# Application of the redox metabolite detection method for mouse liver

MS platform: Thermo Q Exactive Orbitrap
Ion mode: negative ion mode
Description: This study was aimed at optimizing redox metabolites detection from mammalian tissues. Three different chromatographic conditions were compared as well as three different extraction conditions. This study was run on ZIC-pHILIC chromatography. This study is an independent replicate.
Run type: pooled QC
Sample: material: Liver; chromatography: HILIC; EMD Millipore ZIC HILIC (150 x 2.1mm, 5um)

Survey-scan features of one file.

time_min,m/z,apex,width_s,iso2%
10.41,173.016,7.3e4,11,-
10.41,391.004,5.2e4,14,-
10.41,246.930,4.6e4,20,-
10.41,151.077,2.7e4,15,-
10.41,412.986,2.4e4,10,-
10.41,310.878,2.3e4,12,-
10.41,105.056,2.1e4,72,-
10.41,213.143,2.1e4,112,-
10.41,139.077,2.0e4,26,-
10.41,400.868,1.9e4,8,-
10.43,294.904,3.6e4,21,-
10.44,228.932,1.2e5,25,-
10.44,206.950,9.5e4,31,-
10.44,275.125,7.7e4,11,-
10.44,173.958,3.8e4,24,-
10.44,140.966,3.4e4,44,-
10.44,256.891,3.3e4,8,-
10.44,112.999,2.6e4,18,-
10.44,334.896,2.4e4,23,-
10.44,197.155,2.0e4,15,-
10.44,162.093,2.0e4,44,-
10.44,133.066,1.9e4,28,-
10.44,254.919,1.9e4,27,-
10.48,162.961,1.1e5,28,-
10.48,244.906,4.2e4,18,-
10.48,122.033,3.6e4,177,-
10.48,123.056,3.4e4,46,-
10.48,103.004,2.6e4,59,-
10.48,114.020,2.5e4,114,-
10.48,166.958,2.0e4,22,-
10.48,74.025,1.8e4,9,-
10.52,152.989,5.5e4,37,-
10.52,276.932,3.1e4,20,-
10.52,72.993,2.7e4,35,-
10.52,238.889,2.6e4,17,-
10.52,194.940,2.4e4,31,-
10.52,199.991,2.3e4,11,-
10.52,307.951,2.2e4,4,-
10.52,110.991,1.9e4,18,-
10.52,259.984,1.9e4,9,-
10.52,207.139,1.8e4,26,-
10.54,306.986,1.2e5,7,-
10.54,364.991,1.9e4,10,-
10.55,257.982,6.7e4,5,-
10.55,286.061,2.9e4,9,-
10.55,155.000,2.7e4,31,-
10.55,161.994,2.4e4,9,-
10.55,267.958,2.2e4,11,-
10.55,94.030,2.1e4,107,-
10.55,331.072,2.1e4,7,-
10.55,225.150,2.0e4,7,-
10.55,138.942,2.0e4,15,-
10.55,169.098,1.8e4,22,-
10.59,78.959,1.2e5,9,-
10.59,322.045,1.0e5,14,-
10.59,135.019,5.7e4,15,-
10.59,154.996,4.3e4,13,-
10.59,201.986,3.0e4,15,-
10.59,163.113,2.9e4,70,-
10.59,337.078,2.2e4,12,-
10.59,225.186,1.9e4,20,-
10.63,194.039,4.9e4,24,-
10.63,125.097,2.5e4,86,-
10.63,159.103,2.5e4,61,-
10.63,377.070,2.0e4,8,-
10.63,126.020,2.0e4,22,-
10.63,212.955,2.0e4,18,-
10.63,123.045,2.0e4,20,-
10.63,252.973,1.8e4,6,-
10.65,378.982,3.4e4,18,-
10.66,158.944,9.8e4,66,-
10.66,355.089,9.2e4,18,-
10.66,152.927,8.3e4,35,-
10.66,192.920,7.5e4,70,-
10.66,136.962,5.6e4,39,-
10.66,260.892,5.4e4,18,-
10.66,93.019,4.0e4,26,-
10.66,254.875,2.6e4,15,-
10.66,130.051,2.5e4,80,-
10.66,141.056,2.3e4,35,-
10.66,312.994,2.3e4,9,-
10.68,306.985,5.8e4,7,-
10.68,236.988,5.0e4,14,-
10.68,336.888,2.4e4,15,-
10.68,309.047,2.1e4,6,-
10.70,78.959,1.8e5,9,-
10.70,333.060,1.7e5,12,-
10.70,216.929,9.8e4,28,-
10.70,174.947,8.6e4,35,-
10.70,118.952,7.6e4,39,-
10.70,238.911,4.6e4,19,-
10.70,136.950,3.9e4,18,-
10.70,258.891,3.5e4,20,-
10.70,261.038,3.2e4,13,-
10.70,314.906,2.7e4,9,-
10.70,316.850,2.6e4,7,-
10.70,196.929,2.5e4,44,-
10.70,176.942,2.4e4,48,-
10.70,357.000,2.2e4,16,-
10.70,221.118,1.9e4,18,-
10.72,300.885,2.1e4,13,-
10.74,224.916,1.0e5,32,-
10.74,131.035,6.6e4,276,-
10.74,194.947,4.6e4,18,-
10.74,176.936,4.1e4,20,-
10.74,220.900,3.5e4,14,-
10.74,135.945,2.3e4,24,-
10.74,145.087,2.1e4,11,-
10.74,174.918,1.9e4,11,-
10.77,629.138,7.2e4,13,-
10.77,198.918,4.1e4,20,-
10.77,151.077,3.2e4,20,-
10.81,173.009,7.8e4,39,-
10.81,221.060,3.8e4,13,-
10.81,408.992,3.1e4,12,-
10.81,241.145,3.0e4,39,-
10.81,86.025,2.5e4,26,-
10.81,179.989,2.2e4,37,-
10.81,489.027,2.2e4,5,-
10.81,199.001,2.2e4,15,-
10.81,468.915,1.9e4,19,-
10.81,446.933,1.8e4,11,-
10.84,157.012,1.2e5,24,-
10.84,261.949,1.2e5,18,-
10.84,212.033,3.6e4,15,-
10.84,160.962,3.6e4,13,-
10.84,387.118,3.1e4,12,-
10.84,370.938,3.1e4,22,-
10.84,350.926,2.1e4,18,-
10.84,497.055,2.0e4,11,-
10.84,392.920,2.0e4,15,-
10.84,364.921,1.9e4,23,-
10.84,250.979,1.9e4,12,-
10.86,340.204,2.6e4,9,-
10.88,445.054,1.8e5,13,-
10.88,348.956,9.0e4,19,-
10.88,295.885,7.8e4,10,-
10.88,96.977,7.4e4,11,-
10.88,257.982,6.6e4,4,-
10.88,570.998,5.3e4,5,-
10.88,297.153,5.2e4,37,-
10.88,426.937,4.5e4,12,-
10.88,367.053,4.4e4,10,-
10.88,286.060,4.3e4,7,-
10.88,312.172,3.9e4,4,-
10.88,177.029,3.7e4,11,-
10.88,364.991,3.7e4,4,-
10.88,437.019,3.6e4,11,-
10.88,332.063,3.3e4,15,-
10.88,310.989,3.1e4,13,-
10.88,459.001,3.0e4,10,-
10.88,503.055,2.6e4,9,-
10.88,88.988,2.5e4,20,-
10.88,162.958,2.5e4,18,-
10.88,253.002,2.4e4,7,-
10.88,480.983,2.3e4,7,-
10.88,308.981,2.2e4,13,-
10.88,244.962,2.0e4,9,-
10.88,388.966,1.9e4,10,-
10.88,342.939,1.9e4,13,-
10.88,139.015,1.8e4,11,-
10.90,423.023,3.9e4,10,-
10.92,326.974,5.5e4,17,-
10.92,290.971,3.6e4,18,-
10.92,163.025,3.3e4,68,-
10.92,154.087,3.3e4,77,-
10.92,319.044,3.3e4,15,-
10.92,135.024,2.8e4,11,-
10.92,92.025,2.8e4,88,-
10.92,467.035,2.2e4,7,-
10.92,114.056,2.1e4,9,-
10.94,282.522,2.3e4,14,-
10.95,284.954,3.0e4,21,-
10.95,262.972,2.9e4,11,-
10.95,299.044,2.4e4,26,-
10.95,125.061,2.1e4,39,-
10.97,685.010,2.7e4,11,-
10.99,587.031,1.2e5,13,-
10.99,505.989,8.5e4,16,-
10.99,263.475,4.5e4,13,-
10.99,91.040,3.7e4,44,-
10.99,652.048,3.5e4,12,-
10.99,241.012,3.3e4,17,-
10.99,706.992,2.5e4,11,-
10.99,602.997,1.8e4,13,-
10.99,356.943,1.8e4,22,-
11.03,78.959,1.1e5,11,-
11.03,402.995,5.3e4,13,-
11.03,609.013,5.0e4,14,-
11.03,325.520,4.1e4,14,-
11.03,527.957,3.3e4,18,-
11.03,116.035,2.3e4,35,-
11.03,199.134,2.0e4,15,-
11.03,127.004,1.8e4,31,-
11.03,346.845,1.8e4,20,-
11.06,96.977,7.2e4,20,-
11.06,194.082,3.5e4,157,-
11.06,292.892,1.8e4,8,-
11.10,503.992,2.3e4,11,-
11.10,266.151,1.9e4,24,-
11.10,220.936,1.9e4,14,-
11.12,558.066,7.8e4,31,-
11.14,180.522,8.4e4,15,-
11.14,174.955,3.6e4,44,-
11.14,282.084,3.0e4,14,-
11.14,144.976,2.5e4,59,-
11.16,406.015,6.0e4,11,-
11.17,384.033,1.5e5,14,-
11.17,482.010,2.9e4,12,-
11.21,742.072,1.3e5,15,-
11.21,257.981,7.3e4,5,-
11.21,124.007,6.8e4,9,-
11.21,199.001,3.9e4,15,-
11.21,93.019,3.9e4,42,-
11.21,197.995,3.2e4,11,-
11.21,113.061,3.2e4,64,-
11.21,764.055,3.1e4,13,-
11.21,201.113,2.2e4,44,-
11.21,620.023,2.0e4,11,-
11.21,559.069,1.8e4,27,-
11.21,113.036,1.8e4,15,-
11.25,160.962,5.0e4,18,-
11.25,378.982,4.0e4,14,-
11.25,233.191,1.9e4,7,-
11.28,309.506,9.4e4,13,-
11.28,212.955,4.6e4,15,-
11.28,141.019,2.5e4,68,-
11.28,141.056,2.2e4,9,-
11.28,357.000,2.1e4,20,-
11.28,167.038,2.0e4,48,-
11.28,265.164,2.0e4,11,-
11.28,227.129,2.0e4,6,-
11.28,187.061,1.9e4,24,-
11.28,251.016,1.8e4,16,-
11.28,296.937,1.8e4,10,-
11.32,425.081,7.1e4,13,-
11.32,184.986,3.9e4,33,-
11.32,313.931,3.6e4,10,-
11.32,349.055,3.5e4,14,-
11.32,112.040,3.2e4,199,-
11.32,235.954,2.9e4,20,-
11.32,118.999,2.2e4,15,-
11.32,447.063,1.8e4,13,-
11.36,371.539,4.8e4,8,-
11.36,163.113,2.4e4,42,-
11.36,116.035,2.3e4,35,-
11.36,169.098,2.2e4,31,-
11.36,155.947,2.0e4,13,-
11.36,90.028,1.9e4,11,-
11.36,400.869,1.9e4,14,-
11.36,157.051,1.8e4,28,-
11.38,280.873,3.1e4,39,-
11.39,665.217,2.9e4,26,-
11.39,744.085,2.7e4,18,-
11.39,326.074,2.4e4,8,-
11.39,289.068,1.9e4,4,-
11.39,312.902,1.8e4,20,-
11.43,154.947,1.5e5,50,-
11.43,306.985,1.3e5,4,-
11.43,257.982,7.8e4,5,-
11.43,232.925,6.6e4,54,-
11.43,264.908,4.0e4,27,-
11.43,653.158,2.9e4,13,-
11.43,309.174,2.4e4,30,-
11.43,498.065,2.2e4,4,-
11.43,240.890,2.1e4,21,-
11.43,135.945,1.9e4,39,-
11.43,580.047,1.8e4,14,-
11.45,310.878,2.2e4,27,-
11.47,535.084,7.4e4,12,-
11.47,146.046,4.2e4,13,-
11.47,356.388,2.3e4,8,-
11.47,394.851,2.2e4,22,-
11.47,314.886,2.0e4,11,-
11.47,352.895,1.9e4,7,-
11.50,246.930,4.6e4,24,-
11.50,305.212,2.6e4,7,-
11.50,138.942,2.1e4,42,-
11.54,162.961,1.2e5,28,-
11.54,173.958,4.9e4,46,-
11.54,309.088,2.8e4,9,-
11.54,238.889,2.4e4,21,-
11.54,125.097,2.3e4,11,-
11.54,134.973,2.3e4,28,-
11.54,123.045,1.8e4,15,-
11.57,262.908,7.4e4,28,-
11.57,244.906,3.6e4,23,-
11.57,148.962,2.6e4,28,-
11.57,194.940,2.4e4,48,-
11.57,108.046,2.3e4,13,-
11.57,320.896,2.3e4,24,-
11.57,314.886,2.3e4,5,-
11.61,228.932,1.6e5,27,-
11.61,197.977,5.1e4,39,-
11.61,328.879,4.9e4,25,-
11.61,216.934,3.2e4,13,-
11.61,334.896,3.1e4,24,-
11.61,312.914,2.7e4,15,-
11.61,294.135,2.6e4,16,-
11.61,176.942,2.5e4,20,-
11.61,280.904,2.0e4,21,-
11.61,141.056,2.0e4,35,-
11.61,179.989,1.8e4,20,-
11.65,88.988,1.3e5,15,-
11.65,306.898,2.4e4,17,-
11.65,172.970,2.2e4,46,-
11.67,306.985,9.1e4,6,-
11.68,254.982,1.3e5,17,-
11.68,288.950,7.1e4,12,-
11.68,257.982,5.9e4,7,-
11.68,210.972,5.8e4,15,-
11.68,150.963,1.9e4,13,-
11.68,287.953,1.8e4,16,-
11.68,256.927,1.8e4,11,-
11.76,127.040,2.7e4,129,-
11.76,199.098,2.6e4,18,-
11.76,166.957,1.9e4,24,-
11.76,326.043,1.8e4,13,-
11.76,588.076,1.8e4,13,-
11.78,677.095,8.3e4,15,-
11.79,118.942,1.8e5,11,-
11.79,351.057,1.2e5,10,-
11.79,652.101,3.1e4,5,-
11.79,406.903,2.8e4,15,-
11.79,209.030,2.8e4,22,-
11.79,775.067,2.6e4,11,-
11.79,306.569,2.1e4,13,-
11.79,265.164,2.1e4,9,-
11.79,212.075,2.0e4,24,-
11.79,644.116,2.0e4,7,-
11.79,261.073,1.9e4,9,-
11.81,671.078,5.1e4,14,-
11.81,304.061,3.1e4,11,-
11.83,122.991,1.2e5,13,-
11.83,709.116,7.9e4,11,-
11.83,731.098,6.5e4,13,-
11.83,649.095,6.4e4,13,29
11.83,753.084,4.4e4,13,-
11.83,693.062,3.4e4,15,-
11.83,98.956,3.0e4,11,-
11.83,223.134,2.6e4,7,-
11.83,140.035,2.5e4,44,-
11.83,86.025,2.3e4,13,-
11.83,678.097,2.3e4,13,-
11.83,313.004,2.2e4,24,-
11.83,216.919,2.2e4,11,-
11.83,162.093,2.0e4,20,-
11.83,398.017,1.8e4,9,-
11.85,306.066,5.8e4,12,-
11.85,669.062,2.7e4,13,-
11.85,333.029,2.6e4,9,-
11.87,667.067,6.6e4,13,-
11.87,216.909,5.1e4,11,-
11.87,152.918,3.5e4,18,-
11.87,554.125,2.4e4,9,-
11.89,275.017,4.7e4,18,-
11.90,173.009,2.8e4,18,-
11.90,699.076,2.5e4,15,-
11.90,92.025,2.3e4,13,-
11.90,183.968,2.2e4,13,-
11.90,264.899,2.0e4,19,-
11.90,197.958,2.0e4,33,-
11.94,96.977,9.0e4,59,-
11.94,158.935,9.0e4,20,-
11.94,149.010,3.0e4,99,-
11.94,192.910,2.9e4,20,-
11.94,153.092,2.8e4,99,-
11.94,179.989,2.2e4,28,-
11.94,136.962,2.1e4,11,-
11.94,258.882,2.0e4,19,-
11.94,249.171,2.0e4,21,-
11.94,227.129,1.9e4,10,-
11.96,339.918,1.9e4,18,-
11.98,224.906,4.8e4,14,-
11.98,93.019,3.3e4,35,-
11.98,165.997,2.4e4,37,-
11.98,166.044,2.4e4,20,-
11.98,317.936,2.4e4,7,-
11.98,179.056,2.2e4,20,-
11.98,134.973,1.9e4,15,-
11.98,251.165,1.8e4,4,-
12.01,286.919,1.4e5,42,43
12.01,258.921,5.3e4,9,-
12.01,156.001,2.9e4,15,-
12.01,442.018,2.8e4,12,-
12.01,201.113,2.4e4,28,-
12.01,116.035,2.3e4,13,-
12.01,163.113,2.2e4,15,-
12.01,130.051,1.9e4,15,-
12.01,173.118,1.9e4,18,-
12.05,197.913,4.5e4,9,-
12.05,111.045,3.5e4,13,-
12.05,176.942,1.8e4,11,-
12.09,293.937,7.9e4,23,-
12.09,235.943,4.8e4,21,-
12.09,109.007,3.3e4,17,-
12.09,173.082,3.3e4,189,-
12.09,133.066,2.6e4,24,-
12.09,310.878,1.9e4,15,-
12.09,166.066,1.9e4,11,-
